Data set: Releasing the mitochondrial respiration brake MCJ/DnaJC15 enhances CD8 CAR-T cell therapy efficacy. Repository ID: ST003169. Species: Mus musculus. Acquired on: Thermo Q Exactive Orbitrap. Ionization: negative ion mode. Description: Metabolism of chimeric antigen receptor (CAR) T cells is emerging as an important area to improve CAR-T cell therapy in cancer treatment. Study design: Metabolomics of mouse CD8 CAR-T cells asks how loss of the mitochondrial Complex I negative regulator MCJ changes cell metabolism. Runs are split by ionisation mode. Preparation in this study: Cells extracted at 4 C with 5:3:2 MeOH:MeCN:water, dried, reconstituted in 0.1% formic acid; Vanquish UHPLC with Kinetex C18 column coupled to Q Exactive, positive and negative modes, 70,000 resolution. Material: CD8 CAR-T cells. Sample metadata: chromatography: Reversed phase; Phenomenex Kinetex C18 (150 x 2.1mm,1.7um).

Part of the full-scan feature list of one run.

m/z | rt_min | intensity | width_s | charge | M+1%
655.456 | 3.54 | 9.0e4 | 7 | - | -
823.645 | 3.54 | 5.2e4 | 2 | - | -
229.067 | 3.55 | 1.1e5 | 13 | - | -
231.087 | 3.55 | 5.1e4 | 7 | - | -
369.267 | 3.55 | 5.4e4 | 1 | - | -
160.943 | 3.56 | 9.0e4 | 2 | - | -
99.045 | 3.56 | 6.5e4 | 21 | - | -
141.019 | 3.56 | 6.3e4 | 4 | - | -
241.574 | 3.56 | 5.7e4 | 4 | - | -
125.900 | 3.56 | 5.3e4 | 7 | - | -
100.926 | 3.56 | 5.2e4 | 9 | - | -
132.868 | 3.57 | 9.5e4 | 9 | - | -
159.939 | 3.57 | 5.1e5 | 11 | - | -
137.892 | 3.57 | 2.3e5 | 33 | - | -
539.390 | 3.57 | 5.3e4 | 7 | - | -
135.895 | 3.58 | 6.1e5 | 6 | - | -
178.067 | 3.58 | 2.0e5 | 5 | - | -
174.887 | 3.58 | 1.7e5 | 27 | - | -
207.106 | 3.58 | 1.4e5 | 2 | - | -
401.946 | 3.58 | 8.9e4 | 16 | - | -
403.138 | 3.58 | 7.1e4 | 12 | - | -
84.009 | 3.58 | 5.2e4 | 2 | - | -
389.285 | 3.58 | 5.1e4 | 6 | - | -
94.925 | 3.58 | 1.5e5 | 29 | - | -
344.170 | 3.58 | 7.9e4 | 12 | - | -
343.177 | 3.58 | 7.4e4 | 14 | - | -
199.090 | 3.58 | 4.9e4 | 9 | - | -
118.933 | 3.59 | 4.1e5 | 12 | - | -
185.075 | 3.59 | 1.8e5 | 13 | - | -
114.949 | 3.59 | 1.6e5 | 30 | - | -
202.970 | 3.59 | 1.2e5 | 33 | - | -
273.075 | 3.59 | 9.8e4 | 11 | - | -
365.279 | 3.59 | 9.2e4 | 2 | - | -
248.973 | 3.59 | 6.0e4 | 13 | - | -
204.967 | 3.59 | 5.2e4 | 17 | - | -
377.086 | 3.59 | 5.0e4 | 3 | - | -
92.928 | 3.59 | 2.2e5 | 27 | - | -
433.167 | 3.59 | 5.0e4 | 14 | - | -
678.553 | 3.59 | 1.2e5 | 32 | - | -
822.649 | 3.59 | 7.5e4 | 11 | - | -
176.884 | 3.59 | 5.9e4 | 23 | - | -
197.077 | 3.59 | 5.7e4 | 7 | - | -
811.532 | 3.60 | 5.1e4 | 2 | - | -
516.956 | 3.61 | 3.7e5 | 2 | - | -
281.129 | 3.61 | 2.5e5 | 4 | - | -
518.953 | 3.61 | 2.1e5 | 2 | 1 | 40
365.280 | 3.61 | 7.4e4 | 2 | - | -
99.926 | 3.61 | 2.5e5 | 26 | - | -
283.126 | 3.61 | 8.1e4 | 2 | - | -
134.865 | 3.62 | 6.8e4 | 13 | - | -
261.057 | 3.62 | 6.3e4 | 27 | - | -
207.106 | 3.62 | 1.0e5 | 2 | - | -
117.933 | 3.63 | 8.9e4 | 3 | - | -
379.244 | 3.63 | 6.1e4 | 9 | - | -
273.098 | 3.63 | 5.5e4 | 1 | - | -
369.268 | 3.63 | 6.5e4 | 3 | - | -
165.019 | 3.64 | 3.2e5 | 19 | - | -
344.175 | 3.64 | 2.2e5 | 14 | - | -
523.377 | 3.64 | 7.5e4 | 10 | - | -
97.328 | 3.64 | 6.8e4 | 5 | - | -
80.917 | 3.64 | 4.1e5 | 61 | - | -
207.106 | 3.64 | 1.6e5 | 2 | - | -
365.281 | 3.64 | 7.8e4 | 3 | - | -
79.957 | 3.64 | 7.4e4 | 10 | - | -
629.368 | 3.64 | 5.9e4 | 9 | - | -
299.259 | 3.64 | 5.2e4 | 6 | - | -
679.546 | 3.65 | 1.1e5 | 20 | - | -
595.370 | 3.65 | 5.6e4 | 2 | - | -
342.173 | 3.65 | 2.1e5 | 9 | - | -
349.091 | 3.65 | 8.6e4 | 16 | - | -
367.215 | 3.66 | 1.9e5 | 8 | - | -
123.902 | 3.66 | 1.4e5 | 13 | - | -
570.331 | 3.66 | 1.4e5 | 44 | - | -
192.083 | 3.66 | 1.2e5 | 12 | - | -
369.269 | 3.66 | 8.4e4 | 1 | - | -
70.946 | 3.66 | 6.3e4 | 6 | - | -
656.458 | 3.66 | 5.5e4 | 8 | - | -
125.900 | 3.66 | 5.2e4 | 7 | - | -
677.550 | 3.66 | 2.9e5 | 28 | - | -
347.094 | 3.66 | 1.7e5 | 10 | - | -
474.388 | 3.66 | 1.6e5 | 7 | - | -
426.188 | 3.66 | 8.1e4 | 7 | - | -
537.394 | 3.66 | 8.0e4 | 6 | - | -
353.228 | 3.66 | 7.0e4 | 9 | - | -
437.304 | 3.66 | 6.7e4 | 6 | - | -
215.129 | 3.66 | 5.4e4 | 6 | - | -
343.267 | 3.66 | 5.4e4 | 6 | - | -
229.145 | 3.66 | 5.1e4 | 3 | - | -
345.168 | 3.67 | 1.1e5 | 14 | - | -
201.957 | 3.67 | 1.1e5 | 7 | - | -
461.349 | 3.67 | 9.4e4 | 9 | - | -
450.297 | 3.67 | 6.8e4 | 7 | - | -
344.170 | 3.68 | 9.3e4 | 3 | - | -
465.307 | 3.68 | 6.1e4 | 7 | - | -
227.041 | 3.68 | 6.0e4 | 9 | - | -
795.518 | 3.68 | 5.4e4 | 2 | - | -
417.172 | 3.68 | 5.2e4 | 5 | - | -
209.118 | 3.68 | 5.0e4 | 6 | - | -
207.106 | 3.68 | 2.0e5 | 2 | - | -
880.511 | 3.68 | 5.8e4 | 2 | - | -
